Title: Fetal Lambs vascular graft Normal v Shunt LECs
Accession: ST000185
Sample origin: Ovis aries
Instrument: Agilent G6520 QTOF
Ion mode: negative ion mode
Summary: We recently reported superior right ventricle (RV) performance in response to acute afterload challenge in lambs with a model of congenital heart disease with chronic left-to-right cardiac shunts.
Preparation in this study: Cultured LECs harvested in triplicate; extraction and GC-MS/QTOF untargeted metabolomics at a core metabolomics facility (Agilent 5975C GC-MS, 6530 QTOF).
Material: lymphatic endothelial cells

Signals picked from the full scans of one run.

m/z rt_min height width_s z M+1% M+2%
472.887 1.74 9.6e2 10 - - -
424.843 1.74 9.1e2 11 - - -
185.153 1.74 8.9e2 29 - - -
471.250 1.76 8.2e2 12 - - -
208.070 1.77 1.2e3 109 - - -
414.815 1.79 1.1e3 5 - - -
204.912 1.79 9.4e2 31 - - -
247.049 1.81 1.3e3 9 - - -
180.863 1.81 1.0e3 9 - - -
138.869 1.82 1.3e3 22 - - -
253.022 1.82 1.0e3 6 - - -
807.990 1.84 1.2e3 36 - - -
172.831 1.84 1.1e3 23 - - -
134.979 1.86 7.9e2 16 - - -
162.982 1.87 1.3e3 13 - - -
410.823 1.87 1.3e3 8 - - -
180.861 1.87 1.2e3 21 - - -
766.009 1.87 1.1e3 22 - - -
264.929 1.87 8.4e2 22 - - -
766.015 1.89 1.2e3 8 - - -
176.991 1.89 1.2e3 15 - - -
168.835 1.89 1.1e3 65 - - -
228.933 1.89 8.4e2 5 - - -
176.986 1.91 1.4e3 10 - - -
262.932 1.91 9.4e2 37 - - -
894.032 1.91 8.2e2 12 - - -
400.799 1.92 1.6e3 6 - - -
61.988 1.92 1.0e3 14 - - -
173.957 1.92 9.5e2 37 - - -
156.951 1.92 8.6e2 14 - - -
182.859 1.92 8.2e2 29 - - -
414.821 1.92 8.2e2 9 - - -
416.267 1.96 1.1e3 25 - - -
434.297 1.96 1.1e3 19 - - -
144.902 1.96 8.3e2 21 - - -
627.554 1.97 1.6e3 9 1 36 -
598.515 1.97 1.5e3 7 - - -
581.366 1.99 1.2e3 19 - - -
581.526 2.02 1.5e3 6 1 37 -
396.222 2.02 1.1e3 12 - - -
397.346 2.02 9.0e2 19 - - -
459.295 2.02 8.8e2 8 - - -
186.974 2.04 1.4e3 16 - - -
403.304 2.04 1.3e3 16 - - -
406.862 2.04 1.1e3 8 - - -
392.846 2.04 1.1e3 11 - - -
780.028 2.04 9.6e2 51 - - -
389.288 2.06 1.6e3 18 - - -
223.027 2.06 1.5e3 13 - - -
470.881 2.06 1.4e3 7 1 31 71
1175.775 2.06 1.3e3 8 1 78 37
978.984 2.06 9.4e2 7 - - -
390.271 2.06 8.7e2 15 - - -
434.289 2.06 8.3e2 10 - - -
186.972 2.07 1.6e3 16 - - -
253.095 2.07 1.1e3 11 - - -
138.021 2.07 1.1e3 32 - - -
187.002 2.07 9.8e2 5 - - -
352.319 2.07 9.4e2 14 - - -
896.014 2.09 1.2e3 5 - - -
239.059 2.09 1.0e3 14 - - -
265.149 2.09 9.4e2 10 - - -
827.986 2.09 8.9e2 8 - - -
201.114 2.09 8.1e2 9 - - -
168.963 2.09 8.0e2 17 - - -
192.884 2.09 7.7e2 18 - - -
219.175 2.11 1.5e3 19 - - -
412.342 2.11 1.2e3 15 1 31 -
356.852 2.11 1.0e3 5 - - -
165.041 2.11 1.0e3 9 - - -
194.881 2.11 9.6e2 5 - - -
348.320 2.11 9.5e2 8 - - -
149.005 2.11 9.4e2 12 - - -
280.242 2.11 9.3e2 8 - - -
253.034 2.11 9.2e2 5 - - -
302.987 2.11 8.5e2 8 - - -
339.198 2.11 8.3e2 5 - - -
166.062 2.12 1.4e3 18 - - -
350.853 2.12 1.1e3 50 - - -
427.357 2.12 9.4e2 13 - - -
310.309 2.14 1.4e3 15 - - -
253.089 2.14 1.2e3 13 - - -
225.147 2.14 8.7e2 13 - - -
418.319 2.16 1.4e3 20 - - -
390.811 2.16 1.2e3 12 - - -
90.987 2.16 1.1e3 18 - - -
384.820 2.16 1.1e3 14 - - -
339.333 2.16 1.0e3 19 - - -
365.349 2.16 8.1e2 7 - - -
116.910 2.17 8.2e2 7 - - -
245.042 2.22 1.1e3 12 - - -
354.856 2.26 1.4e3 5 - - -
390.817 2.27 1.3e3 4 - - -
470.891 2.29 1.4e3 37 - - -
348.840 2.29 1.0e3 31 - - -
245.038 2.31 1.2e3 6 - - -
445.196 2.31 1.1e3 7 - - -
486.938 2.31 1.1e3 11 - - -
908.048 2.31 8.5e2 10 - - -
414.839 2.32 1.0e3 14 - - -
